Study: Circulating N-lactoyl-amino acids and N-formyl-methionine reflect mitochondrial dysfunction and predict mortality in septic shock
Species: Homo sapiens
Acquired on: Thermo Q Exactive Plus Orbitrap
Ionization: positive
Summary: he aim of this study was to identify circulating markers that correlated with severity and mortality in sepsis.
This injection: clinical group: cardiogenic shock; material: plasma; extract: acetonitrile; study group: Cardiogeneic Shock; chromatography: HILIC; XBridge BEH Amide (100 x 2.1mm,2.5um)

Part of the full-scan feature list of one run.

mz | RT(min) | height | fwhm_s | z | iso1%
138.053 | 8.14 | 4.3e4 | 25 | - | -
359.164 | 8.16 | 2.2e5 | 12 | 1 | 16
114.066 | 8.16 | 2.0e5 | 12 | - | -
116.090 | 8.16 | 2.0e5 | 34 | - | -
85.040 | 8.16 | 1.5e5 | 388 | - | -
176.389 | 8.16 | 9.5e4 | 18 | - | -
74.024 | 8.16 | 8.6e4 | 21 | - | -
337.182 | 8.16 | 7.7e4 | 12 | - | -
130.081 | 8.16 | 6.9e4 | 6 | - | -
439.203 | 8.16 | 6.0e4 | 13 | - | -
131.129 | 8.16 | 5.9e4 | 13 | - | -
225.208 | 8.16 | 4.8e4 | 81 | - | -
477.150 | 8.16 | 4.8e4 | 18 | - | -
239.106 | 8.16 | 4.1e4 | 34 | - | -
367.031 | 8.16 | 3.9e4 | 24 | - | -
99.092 | 8.18 | 3.1e5 | 19 | 1 | 8
85.084 | 8.18 | 1.9e5 | 16 | - | -
147.107 | 8.18 | 1.8e5 | 10 | - | -
175.040 | 8.18 | 1.7e5 | 12 | - | -
345.149 | 8.18 | 1.4e5 | 15 | - | -
134.094 | 8.18 | 1.2e5 | 32 | - | -
279.203 | 8.18 | 1.0e5 | 14 | - | -
101.107 | 8.18 | 8.3e4 | 19 | - | -
175.085 | 8.18 | 7.2e4 | 20 | - | -
98.097 | 8.18 | 7.0e4 | 11 | - | -
118.075 | 8.18 | 7.0e4 | 30 | - | -
154.061 | 8.18 | 5.9e4 | 131 | - | -
375.138 | 8.18 | 5.1e4 | 11 | - | -
183.110 | 8.18 | 5.1e4 | 12 | - | -
323.167 | 8.18 | 4.7e4 | 14 | - | -
207.051 | 8.20 | 2.1e5 | 15 | - | -
116.067 | 8.20 | 1.1e5 | 21 | - | -
133.103 | 8.20 | 1.0e5 | 36 | - | -
116.075 | 8.20 | 9.4e4 | 34 | - | -
175.138 | 8.20 | 7.0e4 | 20 | - | -
85.065 | 8.20 | 6.2e4 | 16 | - | -
638.220 | 8.20 | 5.8e4 | 11 | - | -
142.061 | 8.20 | 5.0e4 | 18 | - | -
527.251 | 8.20 | 4.2e4 | 11 | - | -
102.091 | 8.22 | 8.4e5 | 13 | - | -
134.101 | 8.22 | 7.7e5 | 4 | 1 | 8
129.102 | 8.22 | 5.4e5 | 19 | - | -
311.035 | 8.22 | 2.0e5 | 20 | - | -
293.218 | 8.22 | 1.3e5 | 11 | - | -
112.076 | 8.22 | 6.3e4 | 21 | - | -
315.200 | 8.22 | 5.2e4 | 12 | - | -
87.046 | 8.22 | 4.9e4 | 46 | - | -
111.092 | 8.22 | 4.7e4 | 53 | - | -
117.074 | 8.24 | 7.2e5 | 39 | 1 | 3
88.076 | 8.24 | 5.4e5 | 18 | - | -
289.054 | 8.24 | 2.5e5 | 19 | 1 | 7
114.066 | 8.24 | 2.2e5 | 6 | - | -
148.110 | 8.24 | 2.0e5 | 14 | - | -
479.123 | 8.24 | 5.4e4 | 13 | - | -
361.122 | 8.24 | 5.0e4 | 15 | - | -
190.157 | 8.24 | 4.9e4 | 9 | - | -
219.170 | 8.24 | 4.3e4 | 7 | - | -
185.069 | 8.26 | 2.4e5 | 16 | - | -
179.128 | 8.26 | 1.8e5 | 11 | - | -
357.250 | 8.26 | 1.5e5 | 9 | - | -
492.114 | 8.26 | 1.2e5 | 24 | - | -
231.069 | 8.26 | 9.0e4 | 26 | - | -
536.078 | 8.26 | 6.2e4 | 26 | 1 | 42
387.030 | 8.26 | 5.7e4 | 19 | - | -
147.123 | 8.26 | 4.1e4 | 14 | - | -
430.995 | 8.26 | 4.1e4 | 17 | - | -
114.092 | 8.28 | 5.3e5 | 205 | - | -
80.050 | 8.28 | 3.7e5 | 17 | - | -
128.071 | 8.28 | 3.3e5 | 24 | - | -
144.982 | 8.28 | 2.7e5 | 220 | - | -
147.108 | 8.28 | 1.6e5 | 12 | - | -
260.197 | 8.28 | 1.5e5 | 9 | - | -
514.097 | 8.28 | 1.3e5 | 26 | 1 | 23
171.053 | 8.28 | 1.1e5 | 24 | - | -
98.060 | 8.28 | 8.2e4 | 49 | - | -
117.102 | 8.28 | 6.6e4 | 25 | - | -
102.091 | 8.30 | 5.9e5 | 12 | - | -
75.055 | 8.30 | 5.4e5 | 60 | - | -
144.102 | 8.30 | 2.8e5 | 12 | - | -
133.093 | 8.30 | 1.1e5 | 33 | - | -
273.080 | 8.30 | 8.3e4 | 25 | - | -
463.161 | 8.30 | 5.2e4 | 21 | - | -
114.066 | 8.36 | 2.0e5 | 111 | - | -
143.118 | 8.36 | 4.8e4 | 21 | - | -
126.091 | 8.38 | 7.4e4 | 21 | - | -
297.041 | 8.38 | 3.9e4 | 26 | - | -
88.076 | 8.41 | 5.1e5 | 33 | - | -
116.073 | 8.41 | 1.6e5 | 8 | - | -
133.101 | 8.41 | 9.3e4 | 26 | - | -
116.076 | 8.41 | 5.1e4 | 22 | - | -
163.108 | 8.43 | 4.9e4 | 37 | - | -
133.093 | 8.45 | 6.5e4 | 22 | - | -
175.144 | 8.47 | 2.3e5 | 6 | - | -
175.043 | 8.47 | 4.6e4 | 15 | - | -
128.954 | 8.53 | 6.5e5 | 24 | - | -
116.067 | 8.53 | 6.8e4 | 27 | - | -
309.166 | 8.53 | 5.9e4 | 37 | - | -
142.948 | 8.64 | 6.4e5 | 70 | - | -
186.912 | 8.64 | 6.9e4 | 201 | - | -
128.954 | 8.72 | 6.0e5 | 13 | - | -
298.188 | 8.81 | 1.6e5 | 14 | 1 | 15
189.087 | 8.87 | 1.4e5 | 82 | - | -
128.954 | 8.89 | 5.3e5 | 14 | - | -
324.002 | 8.94 | 7.3e4 | 68 | - | -
445.969 | 8.94 | 4.7e4 | 70 | - | -
156.077 | 8.96 | 1.2e6 | 10 | - | -
389.973 | 8.96 | 4.0e5 | 68 | - | -
383.965 | 8.96 | 1.4e5 | 56 | - | -
405.947 | 8.96 | 1.1e5 | 73 | - | -
365.996 | 8.96 | 5.5e4 | 63 | - | -
367.991 | 8.98 | 8.6e5 | 66 | - | -
344.014 | 8.98 | 2.1e5 | 57 | 1 | 11
443.986 | 8.98 | 1.6e5 | 68 | - | -
302.020 | 8.98 | 1.3e5 | 57 | - | -
509.933 | 8.98 | 6.5e4 | 78 | - | -
471.977 | 8.98 | 5.1e4 | 75 | - | -
734.976 | 9.06 | 5.9e4 | 47 | 1 | 33
156.077 | 9.08 | 1.1e6 | 8 | - | -
235.093 | 9.08 | 6.8e5 | 70 | - | -
104.071 | 9.08 | 4.5e5 | 498 | - | -
177.087 | 9.08 | 4.2e5 | 275 | - | -
331.054 | 9.08 | 3.7e5 | 64 | - | -
347.013 | 9.08 | 3.6e5 | 56 | 1 | 18
465.969 | 9.08 | 2.2e5 | 69 | - | -
159.149 | 9.08 | 1.5e5 | 32 | 1 | 10
487.951 | 9.08 | 1.4e5 | 78 | - | -
363.036 | 9.08 | 7.7e4 | 54 | - | -
87.046 | 9.08 | 4.4e4 | 27 | - | -
503.925 | 9.08 | 4.0e4 | 59 | - | -
128.954 | 9.17 | 5.3e5 | 6 | - | -
315.061 | 9.17 | 9.0e4 | 61 | - | -
236.096 | 9.17 | 6.3e4 | 61 | - | -
390.976 | 9.17 | 5.0e4 | 57 | - | -
368.994 | 9.23 | 1.0e5 | 54 | - | -
712.994 | 9.23 | 6.8e4 | 45 | - | -
708.038 | 9.23 | 4.5e4 | 43 | - | -
332.057 | 9.23 | 4.2e4 | 55 | - | -
315.065 | 9.25 | 8.0e4 | 23 | - | -
87.046 | 9.25 | 4.2e4 | 41 | - | -
156.077 | 9.32 | 9.9e5 | 8 | - | -
315.095 | 9.34 | 7.4e4 | 51 | - | -
128.954 | 9.36 | 5.3e5 | 14 | - | -
565.928 | 9.36 | 4.3e4 | 76 | - | -
128.954 | 9.68 | 6.0e5 | 17 | - | -
156.077 | 9.85 | 8.9e5 | 10 | - | -
128.954 | 9.85 | 6.4e5 | 14 | - | -
128.954 | 9.98 | 6.4e5 | 5 | - | -
147.113 | 10.03 | 7.2e5 | 47 | - | -
156.077 | 10.22 | 7.5e5 | 12 | - | -
128.954 | 10.22 | 7.3e5 | 21 | - | -
339.038 | 10.22 | 1.0e5 | 190 | - | -
361.020 | 10.22 | 4.6e4 | 187 | - | -
114.092 | 10.24 | 4.6e5 | 85 | - | -
164.930 | 10.24 | 3.3e5 | 252 | - | -
168.946 | 10.24 | 5.1e4 | 215 | - | -
144.928 | 10.33 | 2.2e5 | 225 | - | -
114.066 | 10.37 | 1.8e5 | 65 | - | -
175.119 | 10.79 | 1.0e6 | 64 | - | -
128.954 | 10.79 | 7.2e5 | 27 | - | -
147.113 | 10.79 | 6.6e5 | 43 | - | -
104.992 | 10.92 | 1.2e5 | 297 | - | -
236.899 | 11.01 | 6.4e4 | 187 | - | -
242.908 | 11.07 | 7.9e4 | 195 | - | -
340.884 | 11.18 | 6.1e4 | 191 | - | -
142.948 | 11.33 | 7.6e5 | 173 | - | -
156.077 | 11.33 | 5.1e5 | 55 | - | -
240.991 | 11.35 | 4.1e4 | 167 | - | -
154.061 | 11.38 | 4.2e4 | 276 | - | -
220.926 | 11.42 | 3.4e5 | 239 | - | -
114.066 | 11.42 | 1.6e5 | 10 | - | -
89.035 | 11.44 | 1.4e5 | 413 | - | -
300.892 | 11.51 | 1.0e5 | 182 | - | -
113.107 | 11.51 | 8.5e4 | 35 | - | -
114.066 | 11.57 | 1.6e5 | 12 | - | -
298.903 | 11.77 | 5.7e4 | 249 | - | -
114.066 | 11.83 | 1.5e5 | 18 | - | -
114.066 | 12.12 | 1.5e5 | 21 | - | -
142.948 | 12.38 | 5.2e5 | 68 | - | -
214.032 | 12.55 | 1.7e5 | 177 | - | -
156.077 | 12.58 | 3.4e5 | 105 | - | -
215.016 | 12.58 | 3.2e5 | 169 | 1 | 7
144.102 | 12.69 | 1.5e5 | 5 | - | -
276.921 | 12.69 | 6.7e4 | 202 | - | -
209.073 | 12.99 | 4.3e4 | 108 | - | -
118.086 | 13.02 | 1.1e6 | 16 | - | -
210.061 | 13.21 | 5.0e4 | 95 | - | -
288.196 | 13.21 | 4.7e4 | 149 | - | -
186.107 | 13.30 | 4.7e4 | 141 | - | -
198.944 | 13.48 | 2.5e5 | 118 | - | -
176.962 | 13.48 | 2.2e5 | 128 | - | -
180.087 | 13.48 | 9.2e4 | 229 | - | -
230.990 | 13.48 | 4.0e4 | 49 | - | -
132.075 | 13.50 | 5.8e4 | 130 | - | -
103.050 | 13.50 | 4.5e4 | 361 | - | -
368.002 | 13.50 | 3.9e4 | 287 | - | -
100.039 | 13.63 | 8.2e4 | 406 | - | -
124.039 | 13.63 | 6.9e4 | 259 | - | -
85.029 | 13.63 | 4.1e4 | 109 | - | -
106.069 | 13.65 | 7.4e4 | 168 | - | -
144.066 | 13.65 | 7.1e4 | 351 | - | -
88.039 | 13.74 | 4.7e4 | 142 | - | -
346.020 | 13.83 | 1.1e5 | 275 | - | -
290.906 | 13.83 | 9.6e4 | 63 | - | -
137.133 | 13.87 | 4.7e4 | 104 | - | -
119.086 | 13.89 | 1.8e5 | 163 | - | -
224.965 | 13.89 | 1.2e5 | 67 | - | -
210.988 | 13.89 | 7.8e4 | 72 | - | -
203.053 | 13.89 | 7.5e4 | 111 | - | -
175.985 | 13.89 | 6.9e4 | 92 | - | -
96.995 | 13.89 | 5.8e4 | 64 | - | -
122.060 | 13.89 | 5.4e4 | 124 | - | -
161.024 | 13.92 | 5.1e5 | 63 | - | -
274.932 | 13.92 | 1.5e5 | 78 | - | -
126.055 | 13.96 | 1.2e5 | 164 | - | -
240.998 | 13.96 | 1.0e5 | 75 | - | -
157.975 | 13.96 | 8.8e4 | 101 | - | -
286.968 | 13.96 | 5.4e4 | 108 | - | -
220.991 | 13.96 | 4.8e4 | 47 | - | -
256.973 | 13.96 | 4.2e4 | 76 | - | -
143.070 | 13.96 | 4.2e4 | 83 | - | -
279.030 | 13.96 | 4.0e4 | 100 | - | -
190.108 | 13.96 | 3.9e4 | 255 | - | -
208.991 | 13.98 | 1.2e6 | 78 | 1 | 2
84.045 | 13.98 | 3.9e5 | 199 | - | -
254.975 | 13.98 | 3.7e5 | 72 | - | -
214.090 | 13.98 | 2.7e5 | 105 | - | -
135.081 | 13.98 | 1.9e5 | 162 | 1 | 13
88.058 | 13.98 | 1.2e5 | 113 | - | -
209.990 | 13.98 | 1.1e5 | 71 | - | -
168.998 | 13.98 | 9.6e4 | 63 | - | -
118.050 | 13.98 | 6.2e4 | 129 | - | -
501.199 | 13.98 | 5.9e4 | 127 | - | -
108.045 | 13.98 | 5.4e4 | 156 | - | -
81.070 | 13.98 | 3.9e4 | 113 | - | -
316.979 | 14.02 | 6.5e4 | 73 | - | -
174.973 | 14.05 | 1.1e5 | 67 | - | -
113.060 | 14.09 | 4.0e4 | 104 | - | -
317.172 | 14.11 | 1.0e5 | 9 | 1 | 18
199.009 | 14.13 | 1.6e5 | 72 | - | -
295.191 | 14.13 | 1.4e5 | 5 | - | -
317.943 | 14.13 | 4.7e4 | 33 | - | -
333.146 | 14.13 | 4.4e4 | 10 | - | -
191.074 | 14.16 | 3.3e5 | 33 | 1 | 7
318.939 | 14.16 | 1.8e5 | 50 | 1 | 18
313.983 | 14.16 | 1.4e5 | 47 | 1 | 20
240.000 | 14.16 | 1.2e5 | 92 | - | -
259.061 | 14.16 | 1.2e5 | 73 | - | -
136.076 | 14.16 | 5.5e4 | 229 | - | -
382.200 | 14.16 | 4.9e4 | 74 | - | -
528.199 | 14.16 | 4.6e4 | 90 | - | -
229.051 | 14.18 | 6.0e5 | 25 | 1 | 6
231.066 | 14.18 | 5.0e5 | 37 | 1 | 6
194.118 | 14.18 | 3.7e5 | 17 | 1 | 12
189.058 | 14.18 | 3.2e5 | 31 | 1 | 8
165.022 | 14.18 | 1.3e5 | 31 | - | -
167.037 | 14.18 | 8.9e4 | 30 | - | -
245.024 | 14.18 | 7.7e4 | 38 | - | -
247.040 | 14.18 | 6.8e4 | 64 | - | -
134.118 | 14.20 | 9.3e4 | 33 | - | -
299.258 | 14.22 | 7.3e4 | 5 | - | -
265.027 | 14.22 | 3.9e4 | 12 | - | -
172.133 | 14.24 | 1.6e5 | 9 | - | -
217.107 | 14.24 | 1.1e5 | 12 | - | -
112.051 | 14.24 | 1.1e5 | 79 | - | -
126.066 | 14.24 | 9.5e4 | 26 | - | -
185.081 | 14.24 | 9.1e4 | 13 | - | -
120.011 | 14.24 | 8.1e4 | 101 | - | -
109.101 | 14.24 | 7.2e4 | 13 | - | -
192.088 | 14.24 | 6.4e4 | 19 | - | -
186.149 | 14.24 | 6.1e4 | 8 | - | -
202.108 | 14.24 | 5.6e4 | 25 | - | -
155.107 | 14.24 | 5.0e4 | 10 | - | -
161.081 | 14.24 | 4.6e4 | 50 | - | -
101.060 | 14.24 | 4.5e4 | 120 | - | -
221.090 | 14.24 | 3.9e4 | 52 | - | -
122.072 | 14.26 | 2.2e5 | 13 | - | -
339.264 | 14.26 | 1.2e5 | 6 | - | -
108.056 | 14.26 | 8.8e4 | 12 | - | -
220.134 | 14.26 | 8.5e4 | 5 | - | -
223.064 | 14.26 | 7.7e4 | 10 | - | -
316.189 | 14.29 | 2.2e5 | 8 | 1 | 20
214.180 | 14.29 | 1.4e5 | 6 | - | -
327.008 | 14.29 | 1.4e5 | 8 | - | -
329.006 | 14.29 | 1.3e5 | 6 | - | -
200.165 | 14.29 | 9.8e4 | 6 | - | -
332.162 | 14.29 | 7.3e4 | 6 | - | -
173.082 | 14.29 | 6.9e4 | 12 | - | -
197.989 | 14.29 | 6.8e4 | 39 | - | -
163.076 | 14.29 | 6.0e4 | 6 | - | -
95.086 | 14.29 | 5.4e4 | 21 | - | -
98.984 | 14.29 | 5.3e4 | 8 | - | -
354.285 | 14.29 | 4.4e4 | 5 | - | -
159.067 | 14.29 | 4.3e4 | 10 | - | -
331.002 | 14.29 | 4.3e4 | 6 | - | -
228.196 | 14.31 | 3.6e5 | 6 | 1 | 14
120.056 | 14.31 | 2.7e5 | 16 | - | -
137.071 | 14.31 | 9.2e4 | 16 | - | -
399.251 | 14.31 | 7.8e4 | 6 | - | -
149.082 | 14.31 | 7.4e4 | 14 | - | -
143.118 | 14.31 | 7.1e4 | 10 | - | -
294.207 | 14.31 | 6.9e4 | 6 | - | -
199.170 | 14.31 | 5.6e4 | 9 | - | -
148.087 | 14.31 | 5.1e4 | 17 | - | -
163.098 | 14.31 | 4.4e4 | 13 | - | -
227.201 | 14.31 | 4.0e4 | 6 | - | -
313.144 | 14.33 | 5.4e5 | 10 | 1 | 20
149.024 | 14.33 | 5.3e5 | 9 | 1 | 10
279.159 | 14.33 | 2.8e5 | 8 | 1 | 16
91.054 | 14.33 | 2.2e5 | 12 | - | -
415.212 | 14.33 | 1.5e5 | 8 | 1 | 28
134.071 | 14.33 | 1.5e5 | 14 | - | -
205.086 | 14.33 | 1.5e5 | 9 | - | -
288.254 | 14.33 | 1.3e5 | 9 | - | -
432.238 | 14.33 | 1.2e5 | 8 | - | -
174.078 | 14.33 | 1.1e5 | 12 | - | -
128.107 | 14.33 | 9.3e4 | 99 | - | -
258.243 | 14.33 | 8.3e4 | 6 | - | -
473.265 | 14.33 | 7.1e4 | 8 | - | -
158.154 | 14.33 | 7.0e4 | 8 | - | -
288.004 | 14.33 | 6.5e4 | 43 | - | -
135.067 | 14.33 | 5.8e4 | 18 | - | -
136.087 | 14.33 | 5.5e4 | 13 | - | -
200.997 | 14.33 | 5.1e4 | 111 | - | -
179.118 | 14.33 | 4.9e4 | 9 | - | -
255.232 | 14.33 | 4.2e4 | 12 | - | -
290.269 | 14.35 | 8.0e5 | 9 | 1 | 17
262.238 | 14.35 | 1.1e5 | 8 | - | -
228.232 | 14.35 | 7.9e4 | 10 | - | -
111.067 | 14.35 | 3.9e4 | 22 | - | -
256.264 | 14.37 | 1.4e5 | 9 | 1 | 19
318.300 | 14.37 | 7.7e4 | 8 | - | -
353.266 | 14.37 | 6.7e4 | 9 | - | -
282.279 | 14.39 | 1.2e5 | 9 | 1 | 26
217.083 | 14.39 | 4.0e4 | 16 | - | -
381.298 | 14.42 | 5.2e4 | 8 | - | -
125.108 | 14.44 | 1.6e5 | 9 | - | -
198.185 | 14.46 | 4.3e4 | 13 | - | -
122.097 | 14.48 | 6.6e5 | 6 | 1 | 9
281.049 | 14.48 | 3.9e5 | 60 | - | -
263.056 | 14.48 | 2.1e5 | 109 | - | -
263.038 | 14.48 | 1.5e5 | 63 | - | -
142.123 | 14.48 | 1.2e5 | 18 | - | -
261.077 | 14.48 | 1.1e5 | 74 | - | -
258.279 | 14.48 | 9.8e4 | 8 | 1 | 21
172.170 | 14.48 | 7.1e4 | 6 | - | -
277.072 | 14.48 | 5.3e4 | 65 | - | -
156.139 | 14.48 | 5.3e4 | 16 | - | -
278.903 | 14.48 | 5.1e4 | 153 | - | -
297.023 | 14.50 | 8.4e4 | 70 | - | -
302.940 | 14.50 | 4.6e4 | 89 | - | -
274.274 | 14.52 | 1.3e5 | 8 | - | -
246.243 | 14.57 | 2.5e5 | 6 | 1 | 15
330.098 | 14.59 | 9.4e4 | 89 | - | -
242.973 | 14.59 | 4.4e4 | 52 | - | -
361.020 | 14.59 | 4.1e4 | 43 | - | -
430.162 | 14.61 | 1.7e5 | 93 | 1 | 22
199.001 | 14.61 | 1.3e5 | 114 | - | -
339.038 | 14.61 | 1.1e5 | 48 | - | -
315.068 | 14.61 | 9.7e4 | 38 | 1 | 18
218.212 | 14.61 | 6.4e4 | 5 | - | -
337.049 | 14.61 | 5.2e4 | 38 | - | -
139.123 | 14.63 | 1.1e5 | 8 | - | -
216.099 | 14.65 | 5.3e4 | 9 | - | -
303.087 | 14.65 | 4.9e4 | 65 | - | -
304.300 | 14.70 | 1.5e5 | 9 | 1 | 28
346.311 | 14.70 | 9.1e4 | 8 | - | -
219.175 | 14.70 | 5.1e4 | 8 | - | -
348.326 | 14.72 | 1.3e5 | 8 | - | -
223.045 | 14.72 | 9.1e4 | 73 | - | -
332.331 | 14.72 | 4.5e4 | 12 | - | -
230.248 | 14.74 | 4.1e5 | 6 | 1 | 15
242.284 | 14.74 | 4.8e4 | 6 | - | -
228.269 | 14.74 | 4.0e4 | 5 | - | -
359.125 | 14.76 | 3.7e5 | 66 | - | -
224.095 | 14.76 | 1.5e5 | 58 | - | -
396.916 | 14.76 | 1.1e5 | 49 | 1 | 26
270.279 | 14.76 | 4.5e4 | 5 | - | -
291.087 | 14.76 | 4.5e4 | 61 | - | -
457.161 | 14.78 | 6.4e4 | 82 | - | -
272.295 | 14.78 | 4.0e4 | 6 | - | -
202.217 | 14.80 | 1.5e5 | 6 | - | -
287.092 | 14.83 | 4.6e4 | 61 | - | -
174.185 | 14.83 | 4.0e4 | 13 | - | -
360.128 | 14.91 | 4.8e4 | 77 | - | -
191.154 | 14.93 | 1.7e5 | 16 | 1 | 12
165.139 | 14.96 | 7.3e4 | 10 | - | -
630.549 | 14.98 | 4.0e4 | 14 | 1 | 32
88.076 | 15.00 | 1.1e6 | 42 | - | -
177.139 | 15.02 | 2.1e5 | 10 | 1 | 12
137.107 | 15.04 | 3.2e5 | 13 | 1 | 8
120.081 | 15.04 | 2.5e5 | 12 | 1 | 8
185.165 | 15.04 | 4.6e4 | 8 | - | -
136.112 | 15.13 | 5.0e4 | 9 | - | -
114.092 | 15.39 | 6.8e5 | 81 | - | -
